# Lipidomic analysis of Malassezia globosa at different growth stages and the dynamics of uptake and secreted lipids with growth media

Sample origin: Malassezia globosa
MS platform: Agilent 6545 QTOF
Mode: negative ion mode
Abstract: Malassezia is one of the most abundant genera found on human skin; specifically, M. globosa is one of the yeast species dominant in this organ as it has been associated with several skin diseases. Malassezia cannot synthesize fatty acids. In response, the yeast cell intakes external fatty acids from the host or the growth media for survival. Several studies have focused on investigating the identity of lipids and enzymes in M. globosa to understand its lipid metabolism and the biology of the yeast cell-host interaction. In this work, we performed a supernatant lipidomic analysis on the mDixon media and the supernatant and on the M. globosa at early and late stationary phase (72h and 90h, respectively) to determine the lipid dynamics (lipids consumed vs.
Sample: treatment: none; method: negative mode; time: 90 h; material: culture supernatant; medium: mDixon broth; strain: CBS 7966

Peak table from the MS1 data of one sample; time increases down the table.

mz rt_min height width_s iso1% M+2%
205.014 0.95 1.8e3 12 - -
170.833 0.95 1.4e3 2 - -
569.309 0.95 1.2e3 2 - -
211.134 0.96 1.6e3 3 - -
475.291 0.96 1.4e3 2 - -
359.282 0.96 1.3e3 3 - -
499.293 0.96 1.2e3 4 - -
426.266 0.96 2.6e3 2 - -
434.292 0.96 1.3e3 7 - -
469.281 0.96 1.2e3 2 - -
941.619 0.97 2.6e3 2 68 -
394.888 0.97 2.3e3 3 28 78
133.009 0.97 2.1e3 9 - -
505.331 0.97 1.3e3 3 - -
197.155 0.97 1.2e3 2 - -
203.018 0.97 1.2e3 3 - -
202.019 0.97 1.1e3 5 - -
535.325 0.97 2.5e3 2 - -
520.311 0.97 1.8e3 4 - -
134.007 0.97 1.7e3 2 - -
486.283 0.97 1.5e3 3 - -
940.629 0.97 1.5e3 2 - -
515.324 0.97 1.3e3 2 - -
936.580 0.97 1.3e3 5 50 -
495.316 0.97 1.2e3 8 - -
875.581 0.97 1.0e3 2 - -
608.323 0.97 9.4e2 8 - -
433.261 0.98 1.6e3 4 - -
856.596 0.98 1.4e3 2 - -
1390.901 0.98 1.2e3 4 135 63
257.176 0.98 1.2e3 2 - -
901.634 0.98 2.1e3 3 - -
516.295 0.98 1.6e3 3 - -
1384.884 0.98 1.6e3 2 85 46
560.332 0.98 1.6e3 3 - -
479.266 0.98 1.6e3 2 37 -
1354.923 0.98 1.4e3 2 73 53
265.875 0.99 2.7e3 5 - -
935.579 1.00 1.7e3 5 - -
463.307 1.00 1.7e3 5 - -
485.287 1.00 1.2e3 4 - -
295.070 1.00 1.3e3 2 - -
512.276 1.00 1.1e3 2 - -
941.640 1.00 1.1e3 3 47 -
255.161 1.00 1.1e3 3 - -
788.480 1.00 9.9e2 2 - -
880.577 1.01 2.0e3 2 66 -
565.264 1.01 1.3e3 2 - -
468.262 1.01 1.0e3 1 - -
591.311 1.01 1.0e3 2 - -
802.500 1.01 9.5e2 2 69 -
947.599 1.01 1.3e3 2 86 -
477.268 1.01 1.2e3 3 - -
837.537 1.01 1.2e3 2 - -
985.638 1.01 1.0e3 1 - -
232.044 1.02 2.1e3 3 - -
130.017 1.02 1.9e3 2 - -
841.549 1.02 1.3e3 1 - -
203.016 1.02 1.2e3 2 - -
213.131 1.02 1.5e3 1 - -
490.320 1.02 1.2e3 1 - -
590.318 1.03 1.7e3 5 38 -
606.326 1.03 1.2e3 5 - -
1369.920 1.03 2.7e3 5 - -
714.464 1.03 2.5e3 7 62 -
496.308 1.04 9.7e2 3 - -
550.203 1.04 9.6e2 4 - -
548.233 1.05 2.8e3 4 - -
188.137 1.05 2.2e3 4 - -
445.043 1.05 1.5e3 3 - -
965.613 1.05 1.4e3 3 63 -
890.568 1.05 1.3e3 2 78 -
975.614 1.05 1.2e3 3 60 -
544.310 1.05 1.1e3 3 - -
724.484 1.05 1.1e3 5 - -
537.239 1.05 1.1e3 3 - -
890.622 1.05 1.0e3 2 - -
643.439 1.05 1.0e3 3 - -
742.495 1.05 2.2e3 4 55 -
444.937 1.05 1.9e3 2 - -
589.324 1.05 1.7e3 5 - -
870.543 1.05 1.6e3 3 59 -
746.470 1.05 1.4e3 4 52 -
1370.922 1.05 1.3e3 4 - -
1369.306 1.05 1.1e3 4 - -
445.288 1.05 1.1e3 2 - -
890.695 1.05 9.9e2 2 - -
890.733 1.05 9.4e2 3 - -
538.313 1.06 1.5e3 3 - -
758.489 1.06 1.5e3 7 - -
786.521 1.06 1.2e3 7 - -
473.308 1.06 1.0e3 5 - -
949.616 1.06 9.5e2 9 - -
1368.916 1.06 2.4e3 4 - -
533.310 1.06 1.8e3 4 - -
444.969 1.06 1.7e3 3 47 -
516.295 1.06 1.5e3 8 - -
1354.926 1.06 1.3e3 4 85 51
445.170 1.06 1.1e3 2 - -
607.326 1.06 9.5e2 7 - -
1384.888 1.07 2.6e3 5 77 48
549.236 1.07 1.1e3 8 - -
520.329 1.07 1.0e3 3 - -
231.161 1.08 1.3e3 3 - -
477.322 1.08 1.2e3 4 45 -
243.160 1.08 1.1e3 3 - -
408.285 1.08 1.0e3 3 - -
535.326 1.09 1.7e3 4 - -
1390.901 1.09 1.4e3 3 99 41
388.207 1.09 9.5e2 3 - -
363.256 1.10 1.1e3 3 - -
509.276 1.10 9.4e2 2 - -
255.161 1.11 1.6e3 4 - -
463.270 1.11 1.2e3 2 - -
284.269 1.11 1.1e3 8 - -
399.240 1.11 2.5e3 2 - -
121.041 1.11 1.1e3 3 - -
223.798 1.12 1.4e3 9 - -
467.323 1.12 1.0e3 3 - -
393.266 1.12 1.8e3 2 28 -
357.229 1.12 1.6e3 5 - -
109.041 1.12 1.5e3 9 - -
428.283 1.13 1.4e3 6 - -
520.365 1.13 1.3e3 2 - -
221.800 1.13 1.2e3 7 - -
107.025 1.14 1.5e3 4 - -
123.902 1.15 2.8e3 10 - -
169.834 1.15 9.8e2 4 - -
125.899 1.15 2.2e3 9 - -
450.288 1.15 1.8e3 3 - -
119.025 1.15 1.0e3 6 - -
525.321 1.16 2.2e3 3 30 -
172.830 1.16 1.4e3 6 - -
576.317 1.16 1.4e3 4 - -
267.161 1.16 1.0e3 3 - -
925.653 1.16 9.7e2 2 56 -
911.640 1.16 2.3e3 3 59 21
451.308 1.16 2.0e3 3 - -
168.836 1.16 1.2e3 5 - -
504.298 1.17 1.7e3 3 - -
869.542 1.17 1.7e3 2 70 -
506.331 1.17 1.6e3 3 47 -
928.651 1.17 1.3e3 1 - -
116.026 1.17 1.2e3 6 - -
841.549 1.18 1.7e3 2 58 -
901.605 1.18 1.5e3 2 58 -
528.319 1.18 1.5e3 2 40 -
524.293 1.18 1.2e3 3 - -
213.150 1.18 1.0e3 4 - -
340.214 1.18 9.7e2 2 - -
491.321 1.18 1.3e3 2 - -
893.541 1.18 1.2e3 2 69 -
407.246 1.19 1.0e3 2 - -
525.290 1.20 1.7e3 3 44 -
541.302 1.20 1.2e3 4 - -
480.297 1.21 1.5e3 3 - -
170.833 1.21 1.5e3 7 - -
179.014 1.21 1.2e3 3 - -
564.320 1.21 1.8e3 2 - -
257.176 1.21 1.3e3 3 - -
802.495 1.22 2.3e3 2 - -
788.481 1.22 2.3e3 2 73 -
803.497 1.22 2.2e3 1 - -
616.316 1.22 1.8e3 1 - -
975.594 1.22 1.5e3 2 75 -
561.281 1.22 1.1e3 4 - -
177.016 1.22 1.0e3 6 - -
467.329 1.22 9.9e2 6 - -
309.209 1.22 9.4e2 4 - -
942.631 1.22 2.7e3 2 55 -
130.017 1.22 2.6e3 5 - -
131.014 1.22 2.4e3 6 - -
534.345 1.22 2.4e3 3 27 -
327.218 1.22 2.0e3 6 - -
910.588 1.22 1.8e3 2 48 -
204.017 1.22 1.8e3 2 - -
265.149 1.23 2.6e3 7 - -
838.583 1.23 2.6e3 4 - -
839.587 1.23 2.2e3 4 - -
523.290 1.23 2.0e3 4 - -
520.309 1.23 1.8e3 3 - -
381.232 1.23 1.5e3 5 - -
421.228 1.23 1.5e3 8 - -
157.015 1.23 1.3e3 4 - -
1267.819 1.23 1.0e3 3 - -
853.525 1.23 2.7e3 4 52 26
309.175 1.23 2.1e3 6 - -
595.293 1.23 2.0e3 5 - -
545.289 1.23 1.9e3 5 48 -
930.631 1.23 1.6e3 1 55 -
478.287 1.23 1.2e3 5 - -
1230.846 1.23 1.2e3 3 - -
325.203 1.23 1.2e3 4 - -
549.290 1.23 1.1e3 5 - -
856.596 1.24 2.0e3 3 51 -
496.298 1.24 1.7e3 6 - -
487.266 1.24 1.6e3 5 - -
824.557 1.24 1.4e3 3 - -
548.294 1.24 1.4e3 6 - -
494.298 1.24 1.0e3 8 - -
